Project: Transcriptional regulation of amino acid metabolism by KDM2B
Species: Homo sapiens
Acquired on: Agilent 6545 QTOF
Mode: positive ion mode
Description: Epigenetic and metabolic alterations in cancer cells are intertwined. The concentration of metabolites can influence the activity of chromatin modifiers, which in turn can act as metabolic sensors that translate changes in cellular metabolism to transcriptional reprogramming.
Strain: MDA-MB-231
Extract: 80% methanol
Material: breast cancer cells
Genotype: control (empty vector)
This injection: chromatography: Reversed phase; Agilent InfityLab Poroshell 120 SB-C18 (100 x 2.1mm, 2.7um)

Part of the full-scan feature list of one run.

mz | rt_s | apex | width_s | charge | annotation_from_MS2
630.069 | 82 | 7.9e6 | 5 | 1 |
652.052 | 82 | 7.7e6 | 5 | 1 |
674.035 | 82 | 4.1e6 | 4 | 1 |
335.093 | 82 | 2.8e6 | 4 | 1 |
608.087 | 83 | 2.7e6 | 6 | 1 |
296.045 | 84 | 2.5e6 | 4 | 1 |
493.981 | 84 | 2.0e6 | 3 | - |
551.966 | 84 | 1.7e6 | 8 | 1 |
450.019 | 84 | 2.9e7 | 4 | 1 | Adenosine 5'-diphosphate, C10H15N5O10P2 [M+Na]+
472.000 | 84 | 7.6e6 | 4 | - |
529.984 | 84 | 4.1e6 | 8 | - |
877.048 | 84 | 2.7e6 | 3 | 1 |
220.081 | 84 | 2.7e6 | 5 | 1 | C8H13NO6 [M+H]+
346.040 | 84 | 2.6e6 | 3 | - |
428.037 | 85 | 6.5e7 | 4 | 1 |
118.086 | 85 | 2.1e7 | 3 | 1 |
193.064 | 85 | 9.8e6 | 3 | - |
324.058 | 85 | 8.2e6 | 3 | - |
131.118 | 85 | 7.9e6 | 3 | - | C6H14N2O [M+H]+
508.002 | 85 | 5.7e6 | 9 | 1 |
128.070 | 85 | 5.3e6 | 3 | - | C6H10NO2+
277.103 | 85 | 5.2e6 | 5 | - | C10H17N2O7+
175.107 | 85 | 4.8e6 | 3 | - |
198.088 | 85 | 4.7e6 | 3 | - | C8H17KNO2+
194.048 | 85 | 4.3e6 | 3 | - | C6H12NO4S+
101.060 | 85 | 3.7e6 | 3 | - |
855.065 | 85 | 3.1e6 | 3 | 1 |
185.128 | 85 | 2.9e6 | 4 | 2 |
100.076 | 85 | 2.7e6 | 3 | - |
560.078 | 85 | 2.3e6 | 3 | 1 |
276.119 | 85 | 2.3e6 | 3 | - |
173.092 | 85 | 2.1e6 | 3 | - |
104.071 | 85 | 1.8e6 | 4 | - |
278.123 | 86 | 5.4e6 | 3 | 1 |
347.155 | 86 | 2.7e6 | 3 | - | C13H23N4O7+
146.081 | 86 | 2.7e6 | 8 | - | C6H12NO3+
369.249 | 86 | 2.0e6 | 4 | 1 |
444.031 | 86 | 7.2e6 | 5 | 1 |
466.013 | 86 | 3.9e6 | 5 | 1 |
229.117 | 86 | 2.0e6 | 3 | 1 |
157.010 | 87 | 3.9e7 | 4 | 1 |
325.042 | 87 | 6.2e6 | 4 | 1 |
347.024 | 87 | 4.6e6 | 4 | 1 |
192.032 | 87 | 2.5e6 | 8 | - | C6H10NO4S+
178.992 | 88 | 9.5e6 | 4 | - |
160.133 | 88 | 5.0e6 | 4 | - | C8H18NO2+
245.112 | 88 | 2.5e6 | 3 | - |
487.115 | 88 | 1.9e6 | 6 | 1 |
167.092 | 88 | 4.0e6 | 3 | 1 |
244.092 | 88 | 2.2e6 | 3 | - |
170.042 | 89 | 9.7e6 | 4 | 1 |
242.642 | 89 | 4.4e6 | 6 | 2 |
141.065 | 89 | 4.0e6 | 3 | - |
106.050 | 89 | 2.2e6 | 5 | - | C3H7NO3 [M+H]+
254.589 | 91 | 3.9e6 | 4 | 2 |
508.171 | 91 | 2.5e6 | 5 | 1 |
348.070 | 93 | 7.6e7 | 4 | 1 |
370.052 | 93 | 1.5e7 | 4 | 1 |
162.076 | 93 | 8.5e6 | 4 | 1 | Glutamic acid gamma methyl ester, C6H11NO4 [M+H]+
361.182 | 93 | 3.7e6 | 4 | 1 | C13H25N6O6+
392.033 | 93 | 3.1e6 | 4 | 1 |
695.132 | 93 | 1.9e6 | 3 | 1 | C20H29N10O14P2+
136.062 | 93 | 5.6e6 | 6 | - | C5H6N5+
204.123 | 94 | 6.5e7 | 4 | 1 |
118.086 | 95 | 4.4e8 | 5 | 1 | C5H12NO2+
140.068 | 95 | 1.3e7 | 4 | 1 |
235.164 | 95 | 1.9e6 | 4 | 1 |
338.101 | 95 | 6.2e6 | 8 | - |
189.086 | 96 | 4.9e6 | 4 | 1 |
211.069 | 96 | 2.9e6 | 3 | 1 |
686.099 | 97 | 6.8e6 | 3 | 1 |
364.064 | 97 | 6.6e6 | 3 | 1 |
664.117 | 97 | 5.0e7 | 3 | 1 |
332.561 | 97 | 1.7e7 | 3 | 2 |
168.065 | 97 | 2.0e6 | 3 | - |
330.072 | 98 | 1.9e7 | 10 | 1 |
170.096 | 98 | 2.6e6 | 18 | - |
971.199 | 99 | 5.9e6 | 3 | 1 |
123.055 | 99 | 1.8e7 | 8 | 1 |
130.086 | 99 | 5.1e6 | 3 | 1 | C6H12NO2+
308.090 | 100 | 1.3e9 | 5 | 1 |
615.174 | 100 | 9.1e7 | 5 | 1 |
922.255 | 100 | 6.7e6 | 5 | 1 |
179.048 | 100 | 5.6e6 | 5 | - | C5H11N2O3S+
340.079 | 100 | 4.1e6 | 5 | 1 |
233.058 | 100 | 3.0e6 | 5 | - | C8H13N2O4S+
276.118 | 100 | 3.0e6 | 5 | 1 | C10H18N3O6+
306.129 | 100 | 2.8e6 | 5 | - |
324.085 | 100 | 2.0e6 | 5 | 1 |
290.080 | 101 | 1.1e7 | 6 | 1 |
508.171 | 101 | 2.3e6 | 5 | 1 |
280.139 | 102 | 1.6e7 | 5 | 1 | C11H22NO7+
637.156 | 102 | 4.8e6 | 7 | 1 |
254.589 | 102 | 2.8e6 | 4 | 2 |
262.127 | 102 | 2.1e6 | 5 | 1 | C11H20NO6+
102.128 | 103 | 3.6e7 | 6 | 1 |
176.055 | 103 | 6.2e6 | 5 | 1 |
81.017 | 103 | 1.6e6 | 5 | - |
150.058 | 105 | 1.4e8 | 4 | 1 |
133.032 | 105 | 2.0e7 | 4 | - | C5H9O2S+
219.097 | 105 | 6.4e6 | 5 | 1 | C8H15N2O5+
104.053 | 105 | 5.8e6 | 4 | - |
172.040 | 106 | 2.6e6 | 3 | - |
148.042 | 108 | 3.4e7 | 8 | 1 |
166.053 | 108 | 2.3e7 | 8 | 1 |
180.068 | 108 | 1.7e6 | 8 | - |
171.149 | 108 | 4.1e6 | 38 | - |
193.034 | 108 | 2.5e6 | 6 | - | Citric acid, C6H8O7 [M+H]+
508.002 | 108 | 2.1e6 | 22 | 1 |
233.112 | 108 | 1.9e6 | 5 | - |
210.061 | 109 | 2.8e7 | 6 | 1 | Citric acid, C6H8O7 [M+NH4]+
215.016 | 109 | 9.4e6 | 6 | 1 |
255.081 | 109 | 5.0e6 | 5 | 2 |
509.155 | 109 | 4.4e6 | 5 | 1 |
129.018 | 109 | 2.2e6 | 6 | - |
344.091 | 110 | 1.8e6 | 5 | 1 |
249.090 | 110 | 3.4e6 | 3 | - |
123.055 | 112 | 6.0e7 | 4 | 1 |
470.144 | 112 | 2.8e7 | 6 | 1 | C16H28N3O11S+
492.125 | 113 | 1.8e6 | 6 | 1 |
170.081 | 113 | 7.9e7 | 4 | - | C8H12NO3+
152.070 | 113 | 3.5e6 | 3 | 1 |
174.160 | 116 | 5.6e6 | 6 | - |
156.077 | 116 | 1.6e6 | 4 | - | C6H10N3O2+
274.091 | 117 | 3.9e6 | 8 | 1 |
152.031 | 118 | 2.1e7 | 6 | 1 |
203.102 | 118 | 2.5e6 | 4 | - | C8H15N2O4+
130.050 | 119 | 2.9e8 | 6 | 1 |
259.092 | 119 | 4.4e7 | 5 | 1 | C10H15N2O6+
84.045 | 119 | 1.3e7 | 6 | 1 |
281.074 | 119 | 1.0e7 | 5 | 1 |
147.076 | 119 | 2.0e6 | 5 | - |
424.102 | 121 | 1.9e7 | 9 | 1 |
162.076 | 121 | 3.3e6 | 5 | - | C6H12NO4+
380.111 | 124 | 5.7e6 | 6 | 1 |
212.052 | 125 | 1.4e7 | 6 | 1 |
190.070 | 126 | 9.1e7 | 6 | 1 |
307.083 | 126 | 8.6e7 | 6 | 2 |
613.160 | 126 | 3.3e7 | 5 | 1 |
401.116 | 126 | 1.3e7 | 6 | 1 |
235.129 | 126 | 8.2e6 | 9 | 1 |
172.060 | 126 | 7.8e6 | 6 | 1 | C7H10NO4+
308.081 | 126 | 6.7e6 | 6 | 2 |
148.060 | 126 | 3.8e6 | 6 | 1 | C5H10NO4+
379.134 | 126 | 3.4e6 | 5 | - |
228.026 | 126 | 2.1e6 | 6 | 1 |
102.055 | 126 | 1.6e6 | 3 | - |
113.035 | 126 | 2.9e6 | 5 | - |
364.116 | 126 | 2.6e6 | 6 | 1 |
245.076 | 126 | 2.4e6 | 5 | 1 |
118.123 | 126 | 1.9e6 | 3 | - |
219.134 | 128 | 1.6e7 | 5 | 1 | C9H19N2O4+
408.197 | 128 | 2.1e6 | 4 | 1 |
267.144 | 131 | 1.6e6 | 5 | - |
322.077 | 131 | 4.4e7 | 6 | 1 | C11H16NO10+
344.058 | 131 | 4.1e6 | 6 | 1 | C11H15NNaO10+
305.097 | 135 | 4.6e6 | 6 | 1 |
503.151 | 135 | 3.6e6 | 4 | 1 |
260.196 | 136 | 3.2e6 | 3 | 1 | C12H26N3O3+
486.172 | 136 | 2.5e6 | 5 | 1 |
320.091 | 136 | 2.0e6 | 5 | 1 |
182.081 | 136 | 3.4e8 | 5 | 1 | C9H11NO3 [M+H]+
136.076 | 136 | 2.9e7 | 5 | 1 | C8H10NO+
119.049 | 136 | 4.6e6 | 5 | - | C8H7O+
147.044 | 136 | 4.3e6 | 5 | - | C9H7O2+
91.055 | 136 | 2.9e6 | 5 | 1 |
95.049 | 136 | 2.6e6 | 5 | 1 |
165.055 | 137 | 3.2e7 | 5 | 1 |
363.155 | 137 | 1.5e7 | 5 | 1 | C18H23N2O6+
123.044 | 137 | 1.0e7 | 5 | 1 |
401.123 | 137 | 7.9e6 | 4 | 1 |
204.063 | 137 | 6.0e6 | 6 | 1 |
201.065 | 137 | 4.1e6 | 5 | 2 |
383.112 | 137 | 2.8e6 | 4 | 1 |
385.128 | 138 | 2.1e7 | 4 | 1 | S-adenosylhomocysteine, C14H20N6O5S [M+H]+
193.067 | 138 | 7.8e6 | 4 | 2 |
344.133 | 138 | 2.8e6 | 7 | 1 |
296.072 | 138 | 2.2e6 | 4 | 1 |
322.106 | 140 | 1.3e7 | 4 | 1 |
338.101 | 140 | 1.0e7 | 6 | 1 | C11H20N3O7S+
388.109 | 140 | 2.9e6 | 6 | 2 |
132.065 | 142 | 6.4e6 | 5 | - |
90.055 | 142 | 2.0e6 | 6 | - |
156.138 | 143 | 2.8e6 | 5 | 1 |
123.055 | 149 | 1.7e6 | 48 | - | C6H6N2O [M+H]+
132.102 | 153 | 6.7e8 | 5 | 1 |
86.097 | 153 | 1.2e8 | 5 | 1 |
263.195 | 153 | 6.9e6 | 5 | 1 | C12H27N2O4+
154.083 | 153 | 4.6e6 | 5 | 1 |
220.081 | 154 | 2.0e6 | 6 | 1 | C8H14NO6+
218.138 | 156 | 1.6e7 | 6 | 1 |
198.087 | 159 | 5.3e6 | 4 | 1 | C8H12N3O3+
268.103 | 160 | 6.5e6 | 4 | 1 |
154.083 | 163 | 3.7e6 | 5 | 1 |
132.102 | 164 | 7.0e8 | 5 | 1 |
86.097 | 164 | 7.4e7 | 5 | 1 |
263.195 | 164 | 6.6e6 | 5 | 1 | C12H27N2O4+
402.093 | 165 | 2.0e6 | 6 | 1 |
380.111 | 166 | 6.6e7 | 6 | 1 |
322.106 | 174 | 2.8e6 | 4 | 1 |
86.061 | 174 | 1.8e6 | 4 | - |
284.098 | 175 | 6.6e6 | 5 | 1 |
137.046 | 176 | 2.4e7 | 5 | 1 |
269.088 | 177 | 2.4e7 | 5 | 1 | C10H12N4O5 [M+H]+
314.145 | 177 | 3.1e6 | 6 | 1 |
666.130 | 177 | 1.7e6 | 5 | 1 |
294.154 | 181 | 5.5e6 | 17 | 1 |
362.102 | 187 | 5.0e6 | 4 | 1 |
194.048 | 189 | 5.0e6 | 5 | 1 | C6H12NO4S+
261.144 | 189 | 2.1e6 | 5 | - |
203.139 | 196 | 1.7e6 | 4 | - |
350.101 | 204 | 2.7e6 | 4 | 1 |
181.987 | 204 | 1.7e6 | 146 | - |
180.068 | 212 | 2.4e6 | 4 | - | C6H14NO3S+
162.058 | 213 | 3.4e6 | 4 | - |
144.047 | 215 | 2.1e6 | 5 | - |
247.128 | 230 | 1.9e6 | 4 | 1 |
166.086 | 239 | 8.7e8 | 4 | 1 |
120.081 | 239 | 2.1e8 | 4 | 1 | C8H10N+
331.164 | 239 | 2.2e7 | 4 | 1 | C18H23N2O4+
103.055 | 239 | 2.0e7 | 4 | 1 |
131.049 | 239 | 4.5e6 | 5 | - |
149.059 | 239 | 4.2e6 | 4 | 1 |
188.068 | 239 | 3.8e6 | 5 | 1 |
107.049 | 239 | 3.2e6 | 5 | 1 |
95.049 | 239 | 2.1e6 | 5 | - |
491.144 | 240 | 3.8e6 | 3 | 1 |
434.123 | 247 | 5.5e6 | 5 | 1 | C16H24N3O9S+
328.138 | 252 | 3.9e6 | 8 | 1 |
219.134 | 256 | 2.7e6 | 4 | 1 |
232.154 | 257 | 1.0e8 | 4 | 1 | C11H22NO4+
246.144 | 257 | 2.8e6 | 5 | - |
281.149 | 257 | 1.6e6 | 4 | 1 | Val-Tyr, C14H20N2O4 [M+H]+
100.076 | 260 | 1.7e6 | 144 | - |
237.123 | 268 | 3.6e6 | 4 | - | C12H17N2O3+
203.139 | 270 | 7.2e6 | 4 | 1 |
220.118 | 271 | 2.6e8 | 4 | 1 |
265.175 | 271 | 7.9e6 | 5 | 1 |
202.107 | 271 | 3.0e6 | 4 | - |
242.099 | 271 | 2.8e6 | 5 | 1 |
319.034 | 271 | 2.5e6 | 5 | - |
246.114 | 272 | 2.7e6 | 6 | - |
461.209 | 272 | 1.7e6 | 3 | 1 | C18H34N2NaO10+
291.172 | 272 | 3.5e6 | 7 | 1 |
247.128 | 278 | 3.6e6 | 4 | 1 |
195.122 | 279 | 2.8e6 | 4 | 1 |
261.144 | 279 | 6.0e6 | 5 | 1 |
493.196 | 281 | 2.3e6 | 5 | 1 |
88.076 | 283 | 5.8e6 | 624 | 1 |
159.112 | 283 | 1.6e6 | 158 | - |
152.128 | 300 | 2.6e6 | 4 | - |
135.101 | 300 | 1.6e6 | 4 | - |
238.107 | 302 | 1.6e6 | 4 | - | C12H16NO4+
253.118 | 304 | 2.2e6 | 4 | 1 | C12H16N2O4 [M+H]+
280.128 | 305 | 2.0e6 | 4 | 1 |
205.097 | 312 | 1.8e8 | 5 | 1 |
188.070 | 312 | 6.1e7 | 5 | 1 |
409.187 | 312 | 1.1e7 | 3 | 1 | C22H25N4O4+
146.117 | 313 | 6.0e6 | 4 | 1 | C7H16NO2+
237.123 | 320 | 1.9e6 | 4 | 1 |
253.121 | 322 | 2.0e6 | 4 | 1 |
208.063 | 323 | 4.8e6 | 5 | 1 |
144.065 | 323 | 2.4e6 | 6 | - |
222.079 | 323 | 2.2e6 | 5 | 1 | C8H16NO4S+
192.069 | 324 | 5.0e6 | 4 | 1 | C7H14NO3S+
237.127 | 325 | 1.8e6 | 3 | 1 |
298.096 | 325 | 3.2e7 | 4 | 1 | 5'-methylthioadenosine, C11H15N5O3S [M+H]+
267.133 | 326 | 2.0e6 | 4 | - | H-Thr-Phe-OH, C13H18N2O4 [M+H]+
314.091 | 327 | 3.1e6 | 5 | 1 |
135.101 | 329 | 3.2e6 | 4 | - |
295.129 | 331 | 4.1e6 | 4 | 1 |
256.175 | 334 | 2.3e6 | 4 | 1 | C10H22O6 [M+NH4]+
239.149 | 335 | 2.1e6 | 4 | 1 | C10H23O6+
258.662 | 339 | 1.7e6 | 6 | 2 |
246.169 | 340 | 3.9e6 | 4 | 1 |
261.144 | 340 | 2.1e6 | 4 | - | gamma-Glutamylleucine, C11H20N2O5 [M+H]+
163.976 | 341 | 6.3e6 | 359 | - |
196.003 | 341 | 6.1e6 | 350 | - |
231.170 | 344 | 5.1e6 | 4 | 1 | C11H23N2O3+
130.159 | 352 | 5.8e6 | 5 | 1 |
180.102 | 352 | 4.1e6 | 4 | 1 |
247.074 | 352 | 1.7e6 | 5 | - | C9H15N2O4S+
115.075 | 354 | 5.0e7 | 5 | 1 | C6H11O2+
132.102 | 354 | 5.3e6 | 6 | - |
97.065 | 354 | 4.2e6 | 6 | 1 |
261.144 | 357 | 2.4e6 | 4 | - | gamma-Glutamylleucine, C11H20N2O5 [M+H]+
527.180 | 359 | 1.9e6 | 4 | 1 |
264.093 | 359 | 1.8e6 | 4 | 2 |
114.092 | 361 | 8.5e6 | 6 | - | C6H12NO+
180.065 | 362 | 2.0e6 | 4 | - | C9H10NO3+
335.105 | 366 | 2.4e6 | 4 | 1 |
442.147 | 377 | 2.8e6 | 4 | 1 | folic acid, C19H19N7O6 [M+H]+
653.306 | 377 | 2.1e6 | 4 | 2 |
300.201 | 378 | 2.4e6 | 9 | 1 | C12H26O7 [M+NH4]+
454.248 | 382 | 9.7e6 | 4 | 2 |
305.187 | 384 | 5.9e6 | 6 | 1 |
279.191 | 384 | 4.5e6 | 5 | 1 |
260.129 | 384 | 4.3e6 | 5 | - |
234.133 | 384 | 9.3e7 | 4 | 1 | C10H20NO5+
265.154 | 392 | 4.3e6 | 5 | 1 |
194.081 | 401 | 6.0e6 | 5 | 1 | C10H11NO3 [M+H]+
239.138 | 401 | 3.1e6 | 5 | 1 | C12H19N2O3+
442.592 | 402 | 1.6e6 | 4 | 3 |
245.185 | 412 | 2.0e6 | 4 | 1 | C12H25N2O3+
344.227 | 414 | 6.2e6 | 7 | 1 | C14H30O8 [M+NH4]+
318.190 | 414 | 1.6e6 | 27 | 1 |
329.149 | 414 | 2.7e6 | 4 | 1 |
149.117 | 419 | 3.4e6 | 6 | 1 |
219.112 | 419 | 1.7e6 | 4 | - |
194.175 | 419 | 1.6e6 | 6 | 1 |
113.096 | 420 | 3.9e6 | 8 | - |
245.185 | 435 | 1.3e7 | 4 | 1 |
388.254 | 445 | 9.3e6 | 5 | 1 | C16H34O9 [M+NH4]+
950.291 | 455 | 3.2e6 | 5 | 1 |
950.492 | 455 | 2.9e6 | 5 | 1 |
792.076 | 455 | 2.5e6 | 5 | - |
950.687 | 455 | 2.0e6 | 5 | 1 |
792.409 | 455 | 1.6e6 | 5 | - |
679.066 | 455 | 1.6e6 | 5 | - |
950.089 | 455 | 2.3e6 | 5 | 1 |
791.907 | 455 | 1.8e6 | 5 | 3 |
953.292 | 461 | 3.1e6 | 5 | - |
953.089 | 461 | 2.9e6 | 5 | - |
953.494 | 461 | 2.2e6 | 6 | - |
952.893 | 461 | 2.2e6 | 5 | 1 |
794.412 | 461 | 2.2e6 | 5 | 3 |
794.243 | 461 | 1.6e6 | 5 | 3 |
646.626 | 465 | 4.5e6 | 6 | - |
646.770 | 465 | 4.1e6 | 6 | - |
565.923 | 465 | 4.1e6 | 5 | - |
566.049 | 465 | 4.0e6 | 5 | - |
565.799 | 465 | 3.8e6 | 5 | 2 |
646.482 | 465 | 3.6e6 | 6 | - |
754.229 | 465 | 3.3e6 | 6 | - |
905.071 | 465 | 3.0e6 | 6 | - |
646.912 | 465 | 2.9e6 | 6 | - |
566.175 | 465 | 2.7e6 | 5 | - |
904.671 | 465 | 2.6e6 | 6 | 1 |
754.062 | 465 | 2.5e6 | 6 | 3 |
905.273 | 465 | 2.1e6 | 6 | - |
565.673 | 465 | 1.8e6 | 5 | 1 |
754.563 | 465 | 1.7e6 | 6 | - |
904.871 | 466 | 3.4e6 | 6 | 1 |
592.807 | 466 | 3.2e6 | 6 | 2 |
1130.839 | 466 | 2.1e6 | 6 | 1 |
677.922 | 466 | 1.9e6 | 6 | - |
677.207 | 466 | 1.6e6 | 5 | 1 |
1130.586 | 466 | 1.6e6 | 6 | 2 |
677.494 | 467 | 5.3e6 | 6 | - |
677.637 | 467 | 4.7e6 | 6 | - |
592.933 | 467 | 4.5e6 | 5 | - |
593.058 | 467 | 4.1e6 | 5 | - |
948.487 | 467 | 4.0e6 | 6 | - |
677.780 | 467 | 3.7e6 | 6 | - |
677.350 | 467 | 3.7e6 | 6 | 1 |
790.074 | 467 | 3.7e6 | 6 | 3 |
790.577 | 467 | 3.4e6 | 6 | - |
593.183 | 467 | 3.3e6 | 5 | - |
947.685 | 467 | 2.2e6 | 6 | - |
1184.608 | 467 | 1.7e6 | 6 | 2 |
948.086 | 467 | 6.5e6 | 6 | 1 |
948.287 | 467 | 6.1e6 | 6 | 1 |
790.240 | 467 | 5.2e6 | 6 | 1 |
947.886 | 467 | 4.6e6 | 6 | 1 |
1184.857 | 467 | 2.2e6 | 6 | 1 |
789.908 | 467 | 2.0e6 | 6 | 1 |
948.688 | 468 | 2.5e6 | 6 | - |
335.105 | 469 | 4.9e7 | 5 | 1 | Penicillin G, C16H18N2O4S [M+H]+
432.281 | 474 | 9.0e6 | 4 | 1 |
620.036 | 479 | 2.3e6 | 4 | 3 |
279.170 | 480 | 1.3e7 | 5 | 1 | C15H23N2O3+
204.136 | 481 | 6.0e6 | 4 | 2 |
407.264 | 481 | 4.3e6 | 4 | 1 |
279.169 | 488 | 2.4e6 | 5 | - |
111.117 | 491 | 1.5e7 | 5 | 1 | C8H15+
129.127 | 491 | 2.1e6 | 4 | - |
192.196 | 491 | 1.6e6 | 4 | 1 |
476.306 | 498 | 6.5e6 | 5 | 1 |
393.173 | 506 | 9.6e7 | 4 | 1 |
204.122 | 508 | 3.4e6 | 5 | 1 |
185.164 | 519 | 3.9e6 | 11 | 1 |
520.332 | 520 | 4.5e6 | 4 | 1 | undecaethylene glycol, C22H46O12 [M+NH4]+
359.228 | 520 | 1.8e6 | 4 | - |
238.107 | 524 | 2.2e6 | 5 | 1 |
373.243 | 530 | 1.7e6 | 5 | 1 |
185.164 | 537 | 3.6e6 | 9 | 1 |
564.357 | 539 | 2.6e6 | 4 | 1 | C24H50O13 [M+NH4]+
163.133 | 540 | 2.1e7 | 5 | 1 |
180.159 | 540 | 8.0e6 | 5 | 1 |
208.190 | 540 | 4.8e6 | 5 | 1 |
117.091 | 540 | 4.2e6 | 5 | - |
109.101 | 550 | 1.4e8 | 5 | 1 |
127.112 | 550 | 3.1e7 | 5 | 1 | C8H15O+
145.122 | 550 | 2.6e7 | 5 | 1 |
234.186 | 550 | 2.8e6 | 6 | 1 |
162.148 | 550 | 2.7e6 | 5 | - | C8H20NO2+
167.104 | 550 | 2.0e6 | 5 | 1 |
444.281 | 556 | 4.5e6 | 4 | 1 | C20H38N5O6+
702.622 | 556 | 2.4e6 | 6 | 2 |
562.298 | 556 | 1.8e6 | 6 | - |
